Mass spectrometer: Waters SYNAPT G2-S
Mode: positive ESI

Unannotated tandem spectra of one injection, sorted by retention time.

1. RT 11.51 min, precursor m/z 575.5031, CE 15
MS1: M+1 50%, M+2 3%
strong (>30%): 575.503
medium (5-30%): 81.071 97.100 109.102 377.814 396.677 551.181 571.965
weak (<5%): 210.185 260.033 264.767 398.291 460.104 463.797 491.769 519.520 553.565 569.858

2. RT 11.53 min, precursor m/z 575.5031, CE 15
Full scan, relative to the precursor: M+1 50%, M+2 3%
strong (>30%): 575.495 575.508
medium (5-30%): 67.056 95.087 96.088 107.089 124.122 193.159 195.160 433.317 492.146 525.028 549.773
weak (<5%): 203.178 265.245 271.134 455.921 506.047

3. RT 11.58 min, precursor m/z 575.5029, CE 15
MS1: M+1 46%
strong (>30%): 575.502
weak (<5%): 81.069 91.052 95.085 163.151 179.118 192.039 279.038 293.153 352.332 365.416 390.476 431.442 490.751 498.504 498.778 502.472 557.131

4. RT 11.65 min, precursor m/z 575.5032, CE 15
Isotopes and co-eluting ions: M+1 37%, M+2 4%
strong (>30%): 575.504
medium (5-30%): 95.086 258.153
weak (<5%): 67.055 93.069 109.100 133.103 194.096 228.104 248.277 321.778 353.040 415.477 424.941 450.796 496.521 505.017 518.658

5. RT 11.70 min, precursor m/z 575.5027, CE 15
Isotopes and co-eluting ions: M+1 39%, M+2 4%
strong (>30%): 575.502
weak (<5%): 67.054 71.049 83.086 123.118 163.147 180.892 237.163 245.226 257.210 321.268 434.708 437.377 495.332 496.976 529.293 540.720 561.253

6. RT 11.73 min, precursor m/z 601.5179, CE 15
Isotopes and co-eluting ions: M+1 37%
strong (>30%): 601.517
medium (5-30%): 333.741 487.957 522.695 553.874 580.378
weak (<5%): 95.087 185.855 281.265 305.245 314.270 319.173 415.401 446.216 471.002 582.371 584.954 591.714

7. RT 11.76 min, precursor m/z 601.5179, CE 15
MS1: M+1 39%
strong (>30%): 601.519
medium (5-30%): 95.087 116.882 328.082 432.763 541.972 589.135
weak (<5%): 61.965 163.149 192.045 199.058 234.849 260.063 308.004 314.278 351.306 459.467 592.980

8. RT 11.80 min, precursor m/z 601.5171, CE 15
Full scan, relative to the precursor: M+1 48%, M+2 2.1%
strong (>30%): 601.518
medium (5-30%): 78.950 91.054 93.069 95.086 155.024 159.114 367.893 543.715 581.809
weak (<5%): 83.903 158.112 272.706 382.773 429.198 480.952 494.861 533.794

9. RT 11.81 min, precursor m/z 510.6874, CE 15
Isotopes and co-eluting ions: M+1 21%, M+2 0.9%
strong (>30%): 136.062 261.128 428.038
medium (5-30%): 72.046 109.105 132.045 133.055 133.085 159.062 161.058 167.088 184.097 247.114 261.118 262.134 263.122 330.057 509.020

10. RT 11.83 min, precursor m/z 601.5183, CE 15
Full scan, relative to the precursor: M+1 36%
strong (>30%): 601.519
medium (5-30%): 95.087 109.101 134.143 135.116 221.849 243.004 276.094 397.863 585.075 586.028
weak (<5%): 110.105 119.085 199.187 313.279 444.182 455.669 574.979

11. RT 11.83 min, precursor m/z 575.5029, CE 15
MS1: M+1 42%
strong (>30%): 575.505
weak (<5%): 69.067 95.087 97.099 109.100 150.138 247.240 256.265 263.239 264.271 319.273 322.718 347.771 411.325 421.342 444.196 453.921 560.575

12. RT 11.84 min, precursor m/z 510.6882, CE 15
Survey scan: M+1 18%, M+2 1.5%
strong (>30%): 136.063 261.127 428.039
medium (5-30%): 67.054 88.022 93.058 114.038 130.085 136.176 165.100 184.091 239.138 262.130 295.876 410.020 411.304 469.330 508.003

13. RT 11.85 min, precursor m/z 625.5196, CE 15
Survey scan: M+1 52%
strong (>30%): 339.289 341.305 625.520
medium (5-30%): 79.054 81.070 91.056 94.074 106.073 116.062 131.086 133.102 145.102 161.131 253.720 269.230 330.268 340.292
weak (<5%): 105.071

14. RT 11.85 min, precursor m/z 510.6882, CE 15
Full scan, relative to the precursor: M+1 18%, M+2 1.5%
strong (>30%): 136.062 261.128
medium (5-30%): 93.069 132.048 156.105 159.061 206.996 243.115 246.018 262.128 361.103 410.024 421.898 428.039 439.332
weak (<5%): 88.021 122.060 318.164

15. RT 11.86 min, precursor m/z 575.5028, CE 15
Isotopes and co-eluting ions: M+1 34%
strong (>30%): 575.503
medium (5-30%): 67.056 105.955
weak (<5%): 95.086 119.086 205.152 209.133 286.326 304.256 368.718 394.063 415.022 415.202 448.081 515.312 520.655 522.525 555.629

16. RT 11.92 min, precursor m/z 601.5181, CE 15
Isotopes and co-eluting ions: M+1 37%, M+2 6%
strong (>30%): 601.516
medium (5-30%): 81.068 109.102 567.759
weak (<5%): 82.074 93.070 135.117 148.121 270.230 359.318 367.944 440.035 456.239 531.154 573.219 575.713 581.435 589.170

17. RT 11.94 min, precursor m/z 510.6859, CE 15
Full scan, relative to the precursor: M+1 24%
strong (>30%): 136.062 159.058 261.124 287.348
medium (5-30%): 117.070 120.048 165.100 206.856 261.133 262.132 283.150 310.112 354.067 387.162 411.189 428.035 454.308 489.185

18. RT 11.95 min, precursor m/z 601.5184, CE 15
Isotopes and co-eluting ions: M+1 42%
strong (>30%): 601.516
medium (5-30%): 91.055 160.801 236.922 314.273 336.361 362.147 585.451
weak (<5%): 67.054 105.071 272.208 293.160 313.275 369.905 430.282 515.744 563.056 568.333

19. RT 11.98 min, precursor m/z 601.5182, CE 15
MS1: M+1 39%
strong (>30%): 601.519
medium (5-30%): 70.953 81.070 91.055 95.085 105.071 313.272 414.401 446.202
weak (<5%): 67.055 96.090 164.057 264.277 314.285 333.937 445.418 505.981 519.478

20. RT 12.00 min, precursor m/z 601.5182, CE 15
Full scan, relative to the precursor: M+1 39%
strong (>30%): 601.515
weak (<5%): 79.057 95.088 119.084 131.087 133.102 143.086 149.131 236.156 263.239 265.271 314.280 347.835 384.149 409.274 569.394 586.399 592.111

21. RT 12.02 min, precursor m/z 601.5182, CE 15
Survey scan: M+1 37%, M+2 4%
strong (>30%): 601.516
medium (5-30%): 121.103 464.493
weak (<5%): 95.087 119.087 147.115 261.880 296.350 313.267 313.277 314.280 315.284 415.257 418.436 466.544 480.487 566.523 581.180

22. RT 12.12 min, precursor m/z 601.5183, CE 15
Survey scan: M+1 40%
strong (>30%): 601.517
weak (<5%): 70.066 79.054 81.070 93.072 95.085 133.102 145.104 147.120 161.133 247.243 253.273 264.261 314.282 341.312 512.548 527.079 571.850

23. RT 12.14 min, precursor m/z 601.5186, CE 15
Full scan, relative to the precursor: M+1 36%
strong (>30%): 601.519
medium (5-30%): 169.874
weak (<5%): 81.070 93.071 95.086 99.096 107.085 145.964 269.231 289.250 325.717 327.772 380.178 485.564 499.193 510.023 528.823 565.666

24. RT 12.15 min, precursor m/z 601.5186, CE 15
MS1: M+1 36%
strong (>30%): 601.518
weak (<5%): 79.055 81.070 93.070 105.071 107.088 109.102 131.086 135.122 145.104 149.133 159.118 187.149 264.269 265.254 314.262 341.307 441.366

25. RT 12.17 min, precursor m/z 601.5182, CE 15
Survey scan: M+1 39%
strong (>30%): 601.519
medium (5-30%): 77.107
weak (<5%): 81.071 91.054 93.070 106.072 109.102 135.117 177.163 241.095 283.265 300.351 313.273 314.278 389.916 525.197 572.478 582.142

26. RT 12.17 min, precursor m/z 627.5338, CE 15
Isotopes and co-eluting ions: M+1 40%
strong (>30%): 341.306 627.533
medium (5-30%): 98.984 109.101 133.102 147.117 264.062 340.302 341.093 341.299 342.307 468.519 553.092
weak (<5%): 91.056 145.103 307.872 389.859 496.832

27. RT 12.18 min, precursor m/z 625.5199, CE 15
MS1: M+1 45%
strong (>30%): 625.519
medium (5-30%): 192.043 339.290 341.093 341.303 341.314
weak (<5%): 58.031 79.054 91.054 105.069 117.070 119.085 121.104 131.086 147.119 264.062 340.294 342.307

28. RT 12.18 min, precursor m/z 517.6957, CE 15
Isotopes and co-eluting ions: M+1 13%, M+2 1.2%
strong (>30%): 136.062 261.128
medium (5-30%): 88.021 124.077 132.046 141.067 142.085 149.072 159.057 160.062 262.129 262.137 283.257 428.034 429.044 459.349
weak (<5%): 166.089 263.125

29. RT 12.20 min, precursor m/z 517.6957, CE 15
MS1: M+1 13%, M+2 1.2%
strong (>30%): 136.062 159.060 261.124 261.130
medium (5-30%): 72.993 88.021 95.049 114.035 132.047 137.066 231.108 262.127 312.050 359.109 428.031 428.046 500.264 503.209

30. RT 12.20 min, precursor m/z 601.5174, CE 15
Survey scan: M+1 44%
strong (>30%): 601.517
medium (5-30%): 135.116 313.276
weak (<5%): 67.055 86.883 121.102 133.102 188.217 263.240 264.267 289.352 354.161 360.668 402.873 434.006 522.624 534.605 536.366

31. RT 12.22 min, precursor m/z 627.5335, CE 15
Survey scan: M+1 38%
strong (>30%): 341.306 627.534
medium (5-30%): 133.101 185.133 192.041 341.095 342.307
weak (<5%): 91.056 93.069 119.087 171.117 172.118 210.054 243.117 339.287 339.295 367.043 467.369

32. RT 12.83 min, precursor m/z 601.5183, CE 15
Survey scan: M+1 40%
strong (>30%): 601.518
weak (<5%): 79.055 81.070 91.054 95.087 105.069 119.088 133.102 135.116 149.132 247.239 313.270 325.203 341.097 348.266 395.767 491.319 561.411

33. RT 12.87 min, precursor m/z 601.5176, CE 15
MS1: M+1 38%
strong (>30%): 601.518
weak (<5%): 67.055 91.055 95.086 107.087 109.100 110.105 121.103 123.119 133.104 203.183 264.269 313.274 314.273 314.281 341.091 376.228 503.955

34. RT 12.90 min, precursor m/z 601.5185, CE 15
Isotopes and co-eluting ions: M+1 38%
strong (>30%): 601.519
weak (<5%): 81.069 93.071 95.087 97.067 107.088 121.101 135.120 171.202 213.907 261.899 263.236 264.270 265.273 313.272 314.275 345.285 489.095

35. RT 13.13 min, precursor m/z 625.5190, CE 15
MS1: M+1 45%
strong (>30%): 341.305 625.519
medium (5-30%): 81.070 91.055 117.070 119.086 203.179 339.289 342.309
weak (<5%): 93.071 95.086 129.068 131.086 133.101 145.103 159.119 287.234 340.292

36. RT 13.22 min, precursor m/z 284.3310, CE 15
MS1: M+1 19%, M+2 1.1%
strong (>30%): 284.332
medium (5-30%): 66.922
weak (<5%): 60.084 81.065 98.067 119.081 143.085 162.105 180.056 189.122 197.821 201.063 205.051 207.055 229.102 240.237 257.123 263.300

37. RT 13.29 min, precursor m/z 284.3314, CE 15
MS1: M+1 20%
strong (>30%): 284.332
weak (<5%): 85.114 126.829 138.079 175.098 187.095 189.105 209.054 225.123 240.998 256.130 268.155

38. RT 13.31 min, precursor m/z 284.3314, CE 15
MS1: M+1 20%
strong (>30%): 284.331
medium (5-30%): 133.037 276.232
weak (<5%): 65.908 108.082 155.091 177.062 186.086 192.089 198.114 198.128 203.054 237.063 240.234 241.234 251.179 269.155 270.138

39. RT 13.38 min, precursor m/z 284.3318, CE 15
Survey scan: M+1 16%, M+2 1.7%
strong (>30%): 284.331
weak (<5%): 107.074 121.091 124.113 125.072 134.098 158.076 160.087 188.110 203.170 212.104 227.082 227.221 228.097 257.230 269.133 269.187

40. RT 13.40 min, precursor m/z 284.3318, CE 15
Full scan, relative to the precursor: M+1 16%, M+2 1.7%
strong (>30%): 284.333
weak (<5%): 79.055 117.071 124.109 137.133 142.121 177.103 183.095 184.174 207.153 209.116 240.224 241.170 241.232 242.264 267.152

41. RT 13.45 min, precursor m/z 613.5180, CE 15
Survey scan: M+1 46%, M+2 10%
strong (>30%): 327.292 613.516
medium (5-30%): 93.072 99.854 120.091 131.086 150.058 161.093 175.110 264.270 328.296 341.310 412.413 423.296 469.307 498.000 519.322 604.299

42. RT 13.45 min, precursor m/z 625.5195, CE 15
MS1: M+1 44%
strong (>30%): 339.290 341.306 625.518
medium (5-30%): 91.056 105.071 117.071 119.085 131.086 145.102 342.310
weak (<5%): 81.069 109.101 151.150 161.135 203.179 269.227 340.290 340.297

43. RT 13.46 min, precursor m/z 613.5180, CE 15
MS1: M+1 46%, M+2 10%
strong (>30%): 327.290 613.519
medium (5-30%): 97.030 103.055 105.070 119.085 145.101 159.120 175.797 203.180 308.116 379.419 381.302 423.308 424.302 514.375 535.352 536.355

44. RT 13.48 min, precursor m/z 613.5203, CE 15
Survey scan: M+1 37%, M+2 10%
strong (>30%): 327.289 613.513 613.524
medium (5-30%): 95.086 131.085 145.097 262.126 269.227 328.289 343.266 381.304 401.121 423.305 487.364 491.231 500.306 514.380 591.082

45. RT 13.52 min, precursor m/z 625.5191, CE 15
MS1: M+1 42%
strong (>30%): 341.304 625.520
medium (5-30%): 91.056 145.102 203.181 339.290 342.312
weak (<5%): 81.070 95.086 105.070 105.074 109.101 117.070 119.085 133.104 265.257 269.225 340.291

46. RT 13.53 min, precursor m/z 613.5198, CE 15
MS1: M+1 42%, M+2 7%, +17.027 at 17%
strong (>30%): 613.518
medium (5-30%): 81.069 91.054 106.014 119.084 278.081 303.235 313.277 327.286 327.294 328.953 341.304 400.823 410.294 466.276 515.370 518.284 596.377

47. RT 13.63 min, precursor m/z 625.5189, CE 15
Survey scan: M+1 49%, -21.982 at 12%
strong (>30%): 341.305 625.520
medium (5-30%): 91.055 95.086 117.071 119.087 172.859 339.289 339.298 340.293 342.311
weak (<5%): 79.054 81.070 93.069 109.100 123.119 133.102 157.101

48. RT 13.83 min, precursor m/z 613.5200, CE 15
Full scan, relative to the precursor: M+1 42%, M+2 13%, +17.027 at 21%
strong (>30%): 327.287 613.521
medium (5-30%): 62.905 67.056 91.056 105.069 106.078 119.085 129.072 261.125 277.218 283.264 311.290 327.205 328.296 341.305 423.298 536.800

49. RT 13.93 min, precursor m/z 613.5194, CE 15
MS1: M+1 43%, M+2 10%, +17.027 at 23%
strong (>30%): 613.521
medium (5-30%): 123.117 147.121 319.876 327.286 327.292 328.294 347.759 395.320
weak (<5%): 67.056 91.054 101.097 145.100 203.144 213.167 248.245 339.282 556.841

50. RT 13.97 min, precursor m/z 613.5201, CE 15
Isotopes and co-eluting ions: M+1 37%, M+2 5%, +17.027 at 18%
strong (>30%): 327.290 613.522
medium (5-30%): 77.039 78.040 92.058 105.071 121.101 127.152 213.165 261.129 278.285 311.292 328.295 335.256 461.417 516.071 557.572 582.969

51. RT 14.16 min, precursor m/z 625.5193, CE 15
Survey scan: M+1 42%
strong (>30%): 341.306 625.519
medium (5-30%): 79.055 91.054 95.085 131.086 261.126 269.226 339.291 340.292 342.310 527.386
weak (<5%): 105.070 117.071 119.087 135.116 157.103 528.390

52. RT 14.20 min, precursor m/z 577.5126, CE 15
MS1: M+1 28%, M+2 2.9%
strong (>30%): 577.515
weak (<5%): 81.071 93.069 95.086 97.102 105.068 109.104 110.109 111.108 124.123 136.120 162.137 239.239 337.204 410.317 435.271 450.285 476.075

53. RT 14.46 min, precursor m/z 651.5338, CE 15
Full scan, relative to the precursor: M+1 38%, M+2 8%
strong (>30%): 651.535
medium (5-30%): 105.070 107.087 120.091 123.080 145.104 161.133 169.030 199.146 245.185 368.102 399.243 431.285 455.498 481.031 517.375
weak (<5%): 281.152 505.365

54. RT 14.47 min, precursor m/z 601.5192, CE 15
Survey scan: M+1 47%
strong (>30%): 601.519
weak (<5%): 67.055 71.089 91.056 95.085 109.102 117.067 121.103 131.085 149.133 161.090 245.229 265.252 287.232 314.281 348.256 510.986 528.284

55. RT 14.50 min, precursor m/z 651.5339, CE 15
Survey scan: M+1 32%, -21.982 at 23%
strong (>30%): 651.537
medium (5-30%): 67.054 356.003 379.171 449.727 470.954 506.352 606.130
weak (<5%): 199.147 223.150 239.182 365.234 393.254 413.234 488.438 499.043 504.459 569.907

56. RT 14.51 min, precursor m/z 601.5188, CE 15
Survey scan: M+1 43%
strong (>30%): 601.520
weak (<5%): 79.055 91.052 93.070 95.084 97.064 105.070 147.120 175.155 199.106 252.198 263.238 265.279 287.239 289.251 313.274 313.283 557.410

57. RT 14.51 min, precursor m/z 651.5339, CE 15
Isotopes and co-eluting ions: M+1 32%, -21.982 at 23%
strong (>30%): 651.533
medium (5-30%): 207.085 214.144 264.267 283.171 351.353 352.127 427.299 437.321 496.326 525.205 545.857 568.190 614.389 628.717 635.792 636.250 645.358

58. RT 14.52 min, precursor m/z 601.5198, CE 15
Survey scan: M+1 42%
strong (>30%): 601.518
medium (5-30%): 105.073 289.256 522.316
weak (<5%): 95.087 119.083 131.845 135.115 266.138 284.187 311.297 313.277 345.279 361.420 400.886 418.201 500.802 508.505

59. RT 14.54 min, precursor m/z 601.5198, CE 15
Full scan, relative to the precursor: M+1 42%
strong (>30%): 601.518
medium (5-30%): 79.056 81.068 178.168
weak (<5%): 95.086 153.126 157.136 203.177 264.269 267.058 282.278 345.276 346.202 366.268 420.307 437.802 521.346 570.795

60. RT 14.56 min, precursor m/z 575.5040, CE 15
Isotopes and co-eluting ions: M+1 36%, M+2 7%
strong (>30%): 575.504
medium (5-30%): 96.986 299.034 410.978 463.260 531.745
weak (<5%): 81.071 95.085 283.085 308.186 320.353 363.419 370.354 392.102 437.164 522.932 540.205 572.819

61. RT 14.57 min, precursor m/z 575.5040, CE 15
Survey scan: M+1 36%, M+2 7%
strong (>30%): 575.502
medium (5-30%): 95.088 133.100 286.103 367.167 457.220 498.359 554.116 572.873
weak (<5%): 86.098 93.069 105.072 164.066 209.198 263.239 277.123 307.150 558.332

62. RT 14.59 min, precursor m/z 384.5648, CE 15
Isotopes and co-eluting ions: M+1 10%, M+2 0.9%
strong (>30%): 136.062
medium (5-30%): 119.036 137.065 176.992 186.081 261.127 263.131 312.051 354.737
weak (<5%): 99.054 111.045 114.037 132.047 137.104 141.068 158.984 177.103 362.415

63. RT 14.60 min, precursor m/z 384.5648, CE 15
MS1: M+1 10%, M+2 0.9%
strong (>30%): 136.062
medium (5-30%): 113.058 119.036 137.060 159.056 261.130 262.136 284.264 312.056 337.382
weak (<5%): 71.878 97.978 109.103 204.141 225.022 243.115 312.047 330.055

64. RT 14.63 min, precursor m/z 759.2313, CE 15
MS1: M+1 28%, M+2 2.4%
strong (>30%): 126.056 138.055 204.085 380.118
medium (5-30%): 98.060 144.067 168.067 186.074 236.136 380.135 381.120 438.515 576.181 605.305 649.342 722.992 755.381 759.234

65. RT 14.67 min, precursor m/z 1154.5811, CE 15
strong (>30%): 876.238 954.367 965.136 971.619 1036.992 1046.081 1061.579 1067.032 1094.619 1095.711 1120.581 1134.857 1144.560 1148.454 1150.652 1151.828 1152.340 1152.815

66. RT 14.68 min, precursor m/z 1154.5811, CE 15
strong (>30%): 599.913 927.364 953.458 1063.080 1063.285 1070.544 1086.409 1107.079 1116.482 1123.087 1134.099 1144.318 1146.343 1148.490 1149.419 1151.664 1151.802 1152.846

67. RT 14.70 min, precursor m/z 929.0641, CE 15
strong (>30%): 58.996 74.928 82.884 174.795 781.855 809.553 812.172 821.822 848.766 875.012 876.493 895.284 895.761 897.141 901.630 903.795 907.649 910.843

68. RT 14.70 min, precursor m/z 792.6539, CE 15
strong (>30%): 156.063 242.083 304.019 326.189 343.771 345.721 390.368 407.682 466.948 565.289 569.247 706.803 724.198 756.361 764.577
medium (5-30%): 256.167 718.068 746.834

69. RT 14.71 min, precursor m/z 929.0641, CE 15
strong (>30%): 732.042 763.094 836.385 836.624 870.766 917.890 919.540 920.925 921.697 925.593 927.210
medium (5-30%): 749.812 775.084 821.897 828.862 874.863 876.059 914.174

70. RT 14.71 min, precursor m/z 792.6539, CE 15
strong (>30%): 152.057 218.107 436.469 439.237 450.793 640.174 676.850 706.575 715.370 721.365 722.944 736.775 744.171 746.457 751.633 778.263 788.038 789.381

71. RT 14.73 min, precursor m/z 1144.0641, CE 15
strong (>30%): 50.985 51.013 69.021 197.012 971.793 975.816 997.107 998.669 1036.729 1037.380 1039.786 1049.078 1063.635 1075.385 1091.867 1134.777 1141.816 1144.070

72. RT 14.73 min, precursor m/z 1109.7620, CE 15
strong (>30%): 1005.731 1016.157 1071.681 1080.367 1092.311 1094.297 1104.753 1105.873 1106.565 1106.835 1107.208 1107.235
medium (5-30%): 798.437 823.622 1058.503 1068.640 1089.133 1104.159

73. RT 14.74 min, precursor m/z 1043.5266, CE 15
strong (>30%): 830.073 842.744 863.792 877.010 944.709 948.677 964.181 974.852 998.386 1002.035 1006.105 1030.209 1032.766 1033.573 1034.719 1039.950 1041.910 1041.943

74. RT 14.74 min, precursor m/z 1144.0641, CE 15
strong (>30%): 63.885 739.390 819.248 892.317 903.764 926.654 982.012 994.327 1028.828 1042.698 1046.286 1058.038 1068.990 1074.432 1089.682 1129.185 1135.590 1140.989
